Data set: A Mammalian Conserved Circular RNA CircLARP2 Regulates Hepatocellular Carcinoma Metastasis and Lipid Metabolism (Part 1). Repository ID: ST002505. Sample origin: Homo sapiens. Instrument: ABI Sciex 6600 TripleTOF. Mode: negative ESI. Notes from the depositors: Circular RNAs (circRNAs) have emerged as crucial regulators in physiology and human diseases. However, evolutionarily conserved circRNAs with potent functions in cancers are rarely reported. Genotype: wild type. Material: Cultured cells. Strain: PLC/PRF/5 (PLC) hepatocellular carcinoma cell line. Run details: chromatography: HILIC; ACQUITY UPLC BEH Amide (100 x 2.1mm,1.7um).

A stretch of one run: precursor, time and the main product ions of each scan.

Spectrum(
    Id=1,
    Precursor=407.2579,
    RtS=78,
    peaks={407.2560: 999, 110.9875: 677, 167.0115: 435, 239.2434: 368, 78.9585: 342, 129.0563: 176, 59.0155: 106, 61.9881: 70, 78.9185: 70, 80.9158: 70, 146.9671: 70, 255.2239: 70, 59.0069: 37, 74.0226: 37, 104.9753: 37, 116.9239: 37, 129.0419: 37, 167.1114: 37}
)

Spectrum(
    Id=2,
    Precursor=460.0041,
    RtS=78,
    peaks={375.0295: 999, 129.0563: 127, 356.0564: 127, 61.9903: 84, 78.9210: 84, 80.9196: 84, 110.9890: 84, 130.0591: 84, 146.9706: 84, 214.0379: 84, 239.2368: 84, 407.2503: 84, 59.0101: 44, 101.0620: 44, 116.9270: 44, 119.9440: 44, 165.8930: 44, 180.8252: 44}
)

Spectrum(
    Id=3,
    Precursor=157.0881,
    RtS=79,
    peaks={59.0176: 999, 41.9994: 160, 61.0173: 106, 61.9228: 53, 80.9625: 53, 95.0505: 53, 96.9586: 53, 97.9310: 53, 114.9420: 53}
)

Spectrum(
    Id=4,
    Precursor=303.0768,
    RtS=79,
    peaks={59.0155: 999, 61.9870: 999, 116.9255: 999, 129.0611: 999, 78.9161: 500, 79.9593: 500, 96.9573: 500, 100.9349: 500, 129.0515: 500, 151.0441: 500, 222.7548: 500, 224.7579: 500}
)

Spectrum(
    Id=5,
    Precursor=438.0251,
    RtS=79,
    peaks={353.0481: 999, 375.0295: 216, 354.0468: 54, 61.9881: 32}
)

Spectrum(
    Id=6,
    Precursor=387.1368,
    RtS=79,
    peaks={139.0782: 999, 59.0122: 749, 129.0514: 500, 130.0542: 500, 80.9144: 250, 101.0591: 250, 111.0170: 250, 163.9062: 250, 184.0648: 250, 257.1534: 250, 316.0852: 250}
)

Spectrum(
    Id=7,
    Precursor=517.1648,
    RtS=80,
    peaks={375.0237: 999, 129.0546: 577, 287.1467: 577, 407.2528: 433, 59.0144: 288, 146.9687: 288, 149.0594: 288, 169.0952: 288, 239.2279: 288, 255.1137: 288, 354.0544: 288, 375.0020: 288, 433.0007: 288, 455.1326: 288, 517.1628: 288, 61.9880: 144, 78.9135: 144, 78.9572: 144}
)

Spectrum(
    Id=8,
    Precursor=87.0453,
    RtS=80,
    peaks={41.0037: 999, 43.0190: 749, 87.0427: 500, 41.9957: 250}
)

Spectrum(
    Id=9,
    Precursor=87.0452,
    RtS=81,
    peaks={41.0028: 999, 43.0199: 500, 87.0427: 500}
)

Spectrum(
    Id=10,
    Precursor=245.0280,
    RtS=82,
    peaks={111.0200: 999, 42.0012: 142, 59.0133: 142, 80.9144: 142, 78.9197: 95, 79.9554: 95, 129.0562: 95, 185.1568: 95, 84.9358: 47, 92.9213: 47}
)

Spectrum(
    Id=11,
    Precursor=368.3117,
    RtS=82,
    peaks={111.0186: 999, 78.9173: 761, 130.0912: 761, 61.9936: 500, 165.8948: 500, 59.0101: 262, 61.9848: 262, 74.0226: 262, 79.9567: 262, 80.9170: 262, 96.9531: 262, 115.0324: 262, 130.0591: 262, 140.0145: 262, 146.9637: 262, 149.0578: 262, 169.0917: 262, 170.1073: 262}
)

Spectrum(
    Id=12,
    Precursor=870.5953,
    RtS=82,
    peaks={111.0216: 999, 796.5691: 301, 870.6010: 182, 129.0547: 119, 697.4856: 119, 744.5439: 119, 776.5581: 119, 796.6166: 119, 818.5663: 119, 61.9881: 62, 112.0172: 62, 141.0105: 62, 165.8930: 62, 726.5267: 62, 744.5823: 62, 774.5311: 62, 818.5141: 62, 820.5414: 62}
)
